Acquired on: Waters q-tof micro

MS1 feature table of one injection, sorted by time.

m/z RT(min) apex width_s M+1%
941.822 7.73 1.8e3 2 -
1060.867 7.73 1.8e3 4 72
383.366 7.73 2.5e3 3 32
902.805 7.73 2.3e3 2 -
383.330 7.73 2.2e3 2 21
982.813 7.73 1.5e3 1 -
941.749 7.73 1.5e3 4 -
195.123 7.74 1.4e3 15 -
969.730 7.75 8.8e3 4 -
905.744 7.75 3.2e3 2 -
912.793 7.75 3.0e3 6 -
940.811 7.75 4.7e3 3 -
915.803 7.75 2.4e3 8 -
916.744 7.75 2.0e3 3 -
696.575 7.75 1.7e3 3 -
915.726 7.75 1.6e3 2 -
989.827 7.75 8.3e3 3 65
884.769 7.75 5.7e3 4 70
980.772 7.75 3.1e3 6 -
876.774 7.75 1.5e3 1 -
970.730 7.76 5.6e3 2 -
995.744 7.76 2.8e3 9 72
893.698 7.76 9.1e3 5 64
1026.847 7.76 2.6e3 5 75
576.512 7.76 2.0e3 3 -
968.840 7.76 2.5e3 3 52
972.731 7.76 1.4e3 3 -
901.727 7.78 1.2e4 2 55
942.823 7.78 5.4e3 3 62
937.799 7.78 7.5e3 3 70
917.700 7.78 6.4e3 2 51
853.723 7.78 2.2e3 3 -
768.709 7.78 1.5e3 2 -
1052.860 7.78 1.3e3 3 -
752.710 7.79 2.5e3 3 59
1005.791 7.79 2.3e3 2 -
479.443 7.79 2.0e3 3 35
782.722 7.79 5.5e3 4 -
699.609 7.79 1.8e3 3 -
744.666 7.79 1.5e3 2 -
737.561 7.80 5.7e3 2 59
905.746 7.80 4.3e3 4 -
757.660 7.80 2.4e3 3 49
928.827 7.80 1.7e3 6 -
453.428 7.80 3.6e3 2 38
967.838 7.80 1.7e3 2 -
1016.846 7.80 1.4e3 4 -
1038.874 7.80 1.9e3 1 -
726.697 7.80 1.7e3 2 47
979.763 7.81 3.6e3 3 -
884.767 7.81 2.1e3 1 -
161.132 7.81 1.8e3 3 -
711.545 7.81 5.5e3 2 51
731.648 7.81 2.3e3 2 -
912.778 7.81 1.5e3 3 -
1086.878 7.81 1.5e3 3 -
1036.864 7.82 8.4e3 5 82
862.775 7.82 5.2e3 8 -
1005.783 7.82 2.0e3 1 -
906.758 7.82 1.4e3 3 -
839.708 7.82 5.7e3 5 71
855.680 7.82 3.9e3 5 -
881.686 7.82 1.6e3 1 -
894.692 7.82 4.5e3 2 -
837.761 7.82 1.4e3 2 42
969.724 7.83 2.4e3 3 -
1060.865 7.83 4.4e3 2 65
979.840 7.83 4.1e3 2 -
829.668 7.83 2.8e3 3 65
996.746 7.83 1.7e3 5 -
850.792 7.83 1.3e3 2 -
813.692 7.84 4.5e3 4 65
1015.845 7.84 2.2e3 2 -
879.720 7.84 2.0e3 2 -
856.683 7.84 1.6e3 5 65
1021.761 7.84 1.5e3 4 -
971.745 7.84 1.2e4 7 65
881.696 7.84 2.8e3 7 71
916.806 7.84 2.2e3 4 -
1027.838 7.84 1.6e3 2 -
836.761 7.84 4.8e3 5 34
1006.804 7.85 3.6e3 5 -
902.800 7.85 2.8e3 4 -
885.734 7.85 1.7e3 1 -
708.504 7.85 1.4e3 5 -
991.841 7.85 8.4e3 7 73
782.722 7.85 7.3e3 2 53
907.715 7.85 2.5e3 2 -
1063.894 7.85 1.5e3 5 49
956.776 7.85 1.2e4 7 39
887.785 7.85 9.0e3 8 -
865.724 7.85 4.2e3 7 55
763.571 7.85 1.4e3 3 -
742.649 7.86 8.5e3 2 53
1032.830 7.86 3.7e3 3 68
1007.816 7.86 3.3e3 3 -
998.761 7.86 3.2e3 4 -
907.776 7.86 1.8e3 3 -
787.669 7.86 1.8e3 4 58
1004.838 7.86 1.5e3 4 -
